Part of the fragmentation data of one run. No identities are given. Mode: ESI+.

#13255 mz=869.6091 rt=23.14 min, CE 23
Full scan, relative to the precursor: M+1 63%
708.5408 | 999
869.6096 | 424
609.9716 | 140
806.3213 | 127
145.9273 | 125
341.0880 | 122
644.8335 | 118

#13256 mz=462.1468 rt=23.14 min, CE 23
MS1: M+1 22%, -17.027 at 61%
221.2436 | 999
150.8346 | 899
87.0269 | 878
314.0515 | 877
439.3427 | 795

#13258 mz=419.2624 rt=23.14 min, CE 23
350.8926 | 999
282.9043 | 827
412.2918 | 685
287.8301 | 670
66.9529 | 669
219.2581 | 648
173.1923 | 647
104.1287 | 568

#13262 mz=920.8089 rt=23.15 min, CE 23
223.3882 | 999
192.6856 | 987
188.5835 | 919
131.7923 | 856
469.6277 | 846
164.0560 | 833
262.7664 | 793

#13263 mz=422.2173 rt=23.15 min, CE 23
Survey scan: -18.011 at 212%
133.9801 | 999
412.7162 | 803
106.1081 | 779
137.8867 | 682
52.0449 | 651

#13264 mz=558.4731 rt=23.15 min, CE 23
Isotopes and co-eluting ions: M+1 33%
475.4477 | 999
203.1823 | 919
128.9177 | 915
263.7169 | 875
278.2746 | 840

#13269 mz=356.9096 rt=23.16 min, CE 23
226.8903 | 999
306.1085 | 989
91.0573 | 749
62.0559 | 713

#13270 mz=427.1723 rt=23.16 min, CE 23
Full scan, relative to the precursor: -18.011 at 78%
427.1717 | 999
72.4802 | 169
98.2663 | 155
336.6462 | 140
148.6530 | 139
335.4848 | 132
345.0864 | 130
89.8968 | 129
158.2267 | 121

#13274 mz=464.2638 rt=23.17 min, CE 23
84.2264 | 999
278.0067 | 857
80.7513 | 851
151.3845 | 840
57.4876 | 836
58.4379 | 829
222.6698 | 808
186.7399 | 795
274.6159 | 762

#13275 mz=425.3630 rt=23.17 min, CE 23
425.3609 | 999
202.0657 | 764
356.8490 | 646
222.0604 | 494
413.8183 | 474
107.9712 | 450
150.9467 | 434
353.7025 | 430
356.1728 | 430
72.0764 | 423
68.9924 | 404

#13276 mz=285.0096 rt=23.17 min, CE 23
122.9982 | 999
94.0530 | 945

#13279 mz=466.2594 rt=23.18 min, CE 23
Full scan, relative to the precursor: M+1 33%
248.5446 | 999
65.9100 | 966
117.5641 | 959
84.5781 | 959
312.4815 | 952
269.7662 | 936
56.3234 | 921
131.8077 | 916
109.3106 | 914
77.4096 | 872
63.6292 | 849
55.5167 | 848
134.9500 | 838
151.6577 | 745

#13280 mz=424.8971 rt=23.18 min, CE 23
356.8489 | 999
220.0555 | 530

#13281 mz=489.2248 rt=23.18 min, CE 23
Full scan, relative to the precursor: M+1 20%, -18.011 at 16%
202.0655 | 999
350.3691 | 608
394.3168 | 522
143.8938 | 511
180.8789 | 502

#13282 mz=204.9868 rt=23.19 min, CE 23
204.9869 | 999
88.9782 | 171

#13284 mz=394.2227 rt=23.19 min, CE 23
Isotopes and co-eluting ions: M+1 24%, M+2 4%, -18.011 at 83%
202.0657 | 999
88.9782 | 747
117.1057 | 535
346.1226 | 503
161.1011 | 473
86.0303 | 439
164.8018 | 426
221.0881 | 383

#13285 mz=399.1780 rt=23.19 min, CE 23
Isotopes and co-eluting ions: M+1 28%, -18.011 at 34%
399.1777 | 999
165.8053 | 30
107.8567 | 28
249.9239 | 27
271.0691 | 25
62.0929 | 24
154.8706 | 23

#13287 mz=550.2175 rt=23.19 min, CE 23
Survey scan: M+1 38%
275.7139 | 999
269.9667 | 963
215.8881 | 928
469.7441 | 832
298.9488 | 830
272.8323 | 827
337.7992 | 814
182.8178 | 812

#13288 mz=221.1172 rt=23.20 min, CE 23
221.1172 | 999
90.9766 | 320
185.7474 | 79
166.2184 | 71
202.3604 | 71
81.1992 | 71
213.9151 | 65

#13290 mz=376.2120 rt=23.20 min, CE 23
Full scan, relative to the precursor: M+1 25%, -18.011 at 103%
314.8045 | 999
188.0859 | 912
157.9877 | 898
328.2939 | 883
149.9191 | 851
53.0504 | 834

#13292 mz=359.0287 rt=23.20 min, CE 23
55.8214 | 999
192.4119 | 886
168.6739 | 818
120.6955 | 817
345.6520 | 795
91.5086 | 725

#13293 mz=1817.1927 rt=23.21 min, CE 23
228.9397 | 999
1325.4987 | 886
860.4481 | 882
778.7330 | 870
159.7395 | 843
1453.2092 | 826
211.4785 | 748
208.1664 | 733

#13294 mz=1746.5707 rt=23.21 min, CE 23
877.9906 | 999
509.3260 | 944
668.4653 | 912
487.7975 | 875
435.9480 | 860
373.6426 | 819
347.7493 | 799
1436.5913 | 797
285.3230 | 791
165.8049 | 782
468.7487 | 744
188.1048 | 703
166.1630 | 688
414.0268 | 688
191.1884 | 679
176.1668 | 676

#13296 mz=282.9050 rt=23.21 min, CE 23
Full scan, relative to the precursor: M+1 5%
84.9187 | 999
106.0422 | 986
80.0566 | 959

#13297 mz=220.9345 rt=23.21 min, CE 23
90.9765 | 999
61.0771 | 189
85.0693 | 154
102.0365 | 148
50.0795 | 146

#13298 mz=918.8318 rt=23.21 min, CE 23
325.1137 | 999
564.1295 | 987
220.9011 | 939
226.0817 | 871

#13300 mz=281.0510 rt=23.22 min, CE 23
281.0523 | 999
83.0833 | 795
224.1649 | 703
105.8602 | 696
197.9058 | 619

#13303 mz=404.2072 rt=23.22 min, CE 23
50.1415 | 999
118.0045 | 945
157.4839 | 928
358.5410 | 889
105.0534 | 860
63.6539 | 810
52.1054 | 779

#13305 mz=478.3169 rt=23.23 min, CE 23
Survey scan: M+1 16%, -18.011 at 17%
120.4297 | 999
273.4012 | 960
108.6766 | 948
74.5679 | 915
152.1421 | 896
102.1913 | 885
71.2182 | 883
113.5788 | 866
312.7793 | 861
82.5118 | 858
69.8593 | 855
59.3715 | 852
83.6719 | 815
237.3421 | 764

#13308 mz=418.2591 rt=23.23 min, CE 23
350.8919 | 999
279.8214 | 659
392.1024 | 558
364.3953 | 541
359.6731 | 529

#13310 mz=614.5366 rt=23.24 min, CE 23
261.8340 | 999
370.1469 | 992
436.7062 | 913
214.1814 | 848
252.1754 | 818

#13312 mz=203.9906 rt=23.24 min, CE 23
203.9906 | 999
78.9824 | 182
64.0454 | 174
59.9540 | 170
156.1773 | 159

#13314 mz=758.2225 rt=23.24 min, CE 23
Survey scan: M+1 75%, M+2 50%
299.0616 | 999
429.0887 | 717
503.1068 | 649
415.0373 | 511
355.0703 | 464
359.0284 | 344
281.0516 | 251
221.0848 | 161
239.0951 | 145
758.2245 | 110
167.0559 | 102
184.0730 | 96
225.0437 | 80
90.9769 | 74
123.8703 | 68
295.1037 | 64
239.2504 | 62
341.0191 | 61

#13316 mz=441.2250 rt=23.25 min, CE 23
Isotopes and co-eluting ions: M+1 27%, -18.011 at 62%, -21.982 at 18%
441.2242 | 999
111.0656 | 45
339.9060 | 45
370.6982 | 41
216.2216 | 41
281.1565 | 39
66.9427 | 38
133.8398 | 38
120.9610 | 36

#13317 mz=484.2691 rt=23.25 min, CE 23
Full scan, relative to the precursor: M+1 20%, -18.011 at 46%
88.0462 | 999
484.2711 | 938
365.7975 | 927
110.9838 | 901
204.9440 | 894
176.8026 | 882
113.9413 | 863
78.8870 | 859
236.7525 | 829
231.1566 | 816
319.7277 | 742

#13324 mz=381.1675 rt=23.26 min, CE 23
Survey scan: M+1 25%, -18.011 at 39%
381.1672 | 999
93.8133 | 65
139.1944 | 63
315.8542 | 61
73.1270 | 58
133.2341 | 56
126.0274 | 51

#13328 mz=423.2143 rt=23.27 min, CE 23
423.2141 | 999
157.1095 | 107
77.0099 | 97
137.0657 | 94
58.0616 | 92
368.2939 | 90
398.3221 | 88
210.1184 | 79

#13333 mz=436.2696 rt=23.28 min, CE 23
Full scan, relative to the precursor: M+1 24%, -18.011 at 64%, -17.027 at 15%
54.0443 | 999
50.9206 | 859
123.0261 | 839
178.8788 | 798

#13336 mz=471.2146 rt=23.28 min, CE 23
471.2153 | 999
147.9728 | 279
342.0588 | 266
98.8927 | 245
68.9773 | 243
56.9820 | 238
175.8399 | 225

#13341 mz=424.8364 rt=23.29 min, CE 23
356.8476 | 999
343.1322 | 899
174.1169 | 806
129.9491 | 793
163.8926 | 762
225.0054 | 748
50.9025 | 733
216.2470 | 719
233.7934 | 690

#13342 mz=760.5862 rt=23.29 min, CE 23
299.0614 | 999
505.1078 | 782
301.0609 | 657
281.0517 | 593
300.0631 | 590
355.0702 | 410
431.0878 | 383
415.0365 | 339
503.1086 | 330
357.0710 | 303
429.0895 | 282
221.0855 | 267
359.0300 | 264
430.0893 | 262
361.0264 | 237
416.0384 | 233
167.0547 | 220
295.1026 | 214
239.0947 | 203
300.9835 | 199
225.0431 | 195
506.1007 | 190

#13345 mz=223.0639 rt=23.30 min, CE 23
223.0636 | 999
117.0687 | 169
81.8679 | 154
51.9425 | 145

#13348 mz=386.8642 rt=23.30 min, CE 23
81.6807 | 999
82.6561 | 985
187.4874 | 977
59.7602 | 974
170.2118 | 903
88.8248 | 881
255.6680 | 865
134.7580 | 864
100.1599 | 850
82.5819 | 814
193.1312 | 811
120.6452 | 798
101.4947 | 790
137.7788 | 745
105.1866 | 734

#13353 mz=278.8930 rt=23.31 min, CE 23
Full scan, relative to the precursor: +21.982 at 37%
202.0890 | 999
108.9876 | 528
186.9340 | 489
136.0380 | 468
168.9373 | 459

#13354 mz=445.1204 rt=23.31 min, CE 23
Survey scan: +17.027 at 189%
359.0284 | 999
201.1049 | 515
107.0267 | 514
168.0863 | 509
81.0493 | 472
124.9834 | 461
62.9978 | 429

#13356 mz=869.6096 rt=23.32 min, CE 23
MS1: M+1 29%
708.5420 | 999
869.6097 | 453
107.9667 | 247
202.0888 | 232
492.4463 | 175
113.9569 | 162
792.5314 | 162
361.8772 | 142

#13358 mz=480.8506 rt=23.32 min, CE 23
282.9049 | 999
350.8919 | 775
67.0619 | 568
425.1660 | 527

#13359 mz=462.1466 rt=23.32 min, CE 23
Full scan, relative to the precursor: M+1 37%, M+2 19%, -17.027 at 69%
345.3227 | 999
115.1088 | 846
259.8751 | 817
225.0132 | 779
65.9134 | 718

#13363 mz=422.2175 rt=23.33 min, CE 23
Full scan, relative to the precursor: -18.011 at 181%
207.0046 | 999
208.0436 | 907
84.8655 | 826
87.9923 | 724

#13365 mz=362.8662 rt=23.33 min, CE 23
233.0543 | 999
83.0467 | 460
95.1255 | 427
162.1206 | 423

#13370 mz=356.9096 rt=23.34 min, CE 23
118.0138 | 999
91.0577 | 979
50.0342 | 960
196.7940 | 902
133.0255 | 859

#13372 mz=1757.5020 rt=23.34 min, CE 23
711.6636 | 999
588.8762 | 906
233.1552 | 880
280.2864 | 772
161.2751 | 740

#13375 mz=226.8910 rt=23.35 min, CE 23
226.8910 | 999
90.9766 | 563
75.0521 | 470

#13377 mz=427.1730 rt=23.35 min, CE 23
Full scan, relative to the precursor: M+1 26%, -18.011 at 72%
427.1719 | 999
289.0791 | 150
353.9700 | 143
263.1653 | 125
327.3683 | 116

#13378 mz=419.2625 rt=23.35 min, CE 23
202.0657 | 999
90.9766 | 979
350.8906 | 804
282.9053 | 683
93.9802 | 537
182.9606 | 516
350.2770 | 516
341.0275 | 474

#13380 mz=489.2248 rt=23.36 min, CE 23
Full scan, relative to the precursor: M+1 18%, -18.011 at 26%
489.2246 | 999
202.0656 | 151
88.9949 | 84
167.8875 | 77
416.0631 | 75
238.9687 | 72
200.2478 | 70
140.0983 | 69
76.9773 | 68

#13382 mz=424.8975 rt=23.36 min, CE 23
356.8500 | 999
242.8209 | 692
207.9489 | 690
397.2155 | 675
268.1431 | 643
365.0274 | 622
53.9339 | 530

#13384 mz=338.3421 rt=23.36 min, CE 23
338.3415 | 999
320.5917 | 361
87.3572 | 353
73.2583 | 347
54.1388 | 347
132.6658 | 344
156.7071 | 341
191.6527 | 341
87.3879 | 337
229.7164 | 336
72.4715 | 334
247.4985 | 326
279.3911 | 325
175.2327 | 323

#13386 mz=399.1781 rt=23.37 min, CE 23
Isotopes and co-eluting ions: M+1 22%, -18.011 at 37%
399.1778 | 999
157.8137 | 26
273.8719 | 25
69.9674 | 24
298.9021 | 24

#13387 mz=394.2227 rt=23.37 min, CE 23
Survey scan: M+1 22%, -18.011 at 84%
202.0889 | 999
209.1171 | 604
257.9396 | 576
327.4895 | 574
84.5694 | 529
111.3398 | 527
67.5246 | 512
173.5174 | 492
165.5334 | 482

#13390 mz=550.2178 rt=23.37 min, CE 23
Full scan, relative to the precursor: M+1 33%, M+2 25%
202.0658 | 999
78.0490 | 747
61.9946 | 665
246.9238 | 639
71.9340 | 603
150.0800 | 591

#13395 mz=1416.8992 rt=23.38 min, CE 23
852.7203 | 999
364.8117 | 923
996.2005 | 894
174.0551 | 799
168.9641 | 778
150.0282 | 737

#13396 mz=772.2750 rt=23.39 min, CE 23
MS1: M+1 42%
431.9512 | 999
354.8197 | 982
735.6968 | 939
519.6000 | 922
428.1298 | 890
496.5515 | 890
205.0235 | 866
156.8013 | 836
203.0704 | 833

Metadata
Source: Homo sapiens
Instrument: Thermo Orbitrap Exploris 240
Preparation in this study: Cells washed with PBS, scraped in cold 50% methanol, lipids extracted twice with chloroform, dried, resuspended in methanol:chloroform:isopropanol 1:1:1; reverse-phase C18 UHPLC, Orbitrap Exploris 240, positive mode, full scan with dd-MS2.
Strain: HFF-hTERT fibroblasts
Material: cultured fibroblast cells
Time: 72 hours post infection
Treatment: HCMV infection (TB40/E-GFP)
Data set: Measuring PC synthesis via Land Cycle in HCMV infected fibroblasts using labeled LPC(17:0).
